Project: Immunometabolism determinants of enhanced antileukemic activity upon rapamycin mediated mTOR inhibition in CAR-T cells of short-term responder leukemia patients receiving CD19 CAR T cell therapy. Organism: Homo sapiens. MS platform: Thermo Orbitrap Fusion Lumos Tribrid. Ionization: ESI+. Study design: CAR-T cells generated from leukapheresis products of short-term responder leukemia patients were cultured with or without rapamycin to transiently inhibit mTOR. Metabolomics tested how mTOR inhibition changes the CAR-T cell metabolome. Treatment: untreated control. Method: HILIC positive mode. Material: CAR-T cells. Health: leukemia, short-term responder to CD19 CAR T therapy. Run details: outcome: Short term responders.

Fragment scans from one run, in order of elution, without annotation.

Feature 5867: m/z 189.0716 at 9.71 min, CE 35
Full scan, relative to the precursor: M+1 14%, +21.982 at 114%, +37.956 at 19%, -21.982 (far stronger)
161.7955 | 100.00 / 163.8859 | 95.02 / 110.9808 | 90.72 / 92.0788 | 81.10

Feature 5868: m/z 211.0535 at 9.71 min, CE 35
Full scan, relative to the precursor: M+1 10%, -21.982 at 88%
211.0530 | 100.00 / 193.1331 | 94.97 / 95.0600 | 64.45 / 96.0679 | 41.19 / 179.0750 | 37.30 / 151.1228 | 34.62
41.0315 | 34.20 / 82.0524 | 30.13 / 41.9802 | 28.76 / 41.0302 | 23.95

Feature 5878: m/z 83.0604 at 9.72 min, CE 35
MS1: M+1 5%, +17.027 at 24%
42.0337 | 100.00

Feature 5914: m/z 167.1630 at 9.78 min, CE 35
121.0839 | 100.00 / 104.0573 | 31.35 / 94.0730 | 5.80 / 79.0540 | 4.14

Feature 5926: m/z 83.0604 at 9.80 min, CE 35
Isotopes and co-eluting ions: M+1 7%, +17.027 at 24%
42.0337 | 100.00

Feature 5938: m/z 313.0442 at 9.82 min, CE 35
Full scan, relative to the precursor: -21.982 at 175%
313.0438 | 100.00 / 50.7250 | 38.40 / 240.1203 | 21.88 / 64.2817 | 20.97 / 55.6323 | 20.13 / 89.4498 | 19.42
135.2347 | 18.92 / 66.4339 | 18.82 / 67.4153 | 17.81 / 68.8399 | 17.25 / 61.8608 | 17.24 / 125.5903 | 16.65
52.8443 | 16.48

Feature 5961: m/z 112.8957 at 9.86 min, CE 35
112.8954 | 100.00 / 44.0494 | 58.64 / 76.0691 | 50.88 / 95.0603 | 49.73 / 66.0272 | 45.65 / 103.1203 | 44.41
89.0918 | 44.07 / 74.0913 | 41.02 / 93.9834 | 40.26

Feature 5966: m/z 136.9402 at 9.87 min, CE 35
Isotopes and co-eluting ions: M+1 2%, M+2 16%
64.9088 | 100.00 / 126.0036 | 91.50 / 62.9830 | 88.23 / 136.9400 | 87.94 / 95.0029 | 82.08

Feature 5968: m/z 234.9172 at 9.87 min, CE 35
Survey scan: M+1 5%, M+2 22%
136.9398 | 100.00

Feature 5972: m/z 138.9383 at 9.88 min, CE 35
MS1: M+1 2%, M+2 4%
40.9611 | 100.00

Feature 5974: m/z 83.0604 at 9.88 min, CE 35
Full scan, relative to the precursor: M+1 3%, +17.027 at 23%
42.0337 | 100.00

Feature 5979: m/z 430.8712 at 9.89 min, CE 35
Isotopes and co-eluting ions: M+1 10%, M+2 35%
136.9399 | 100.00 / 234.9170 | 39.53
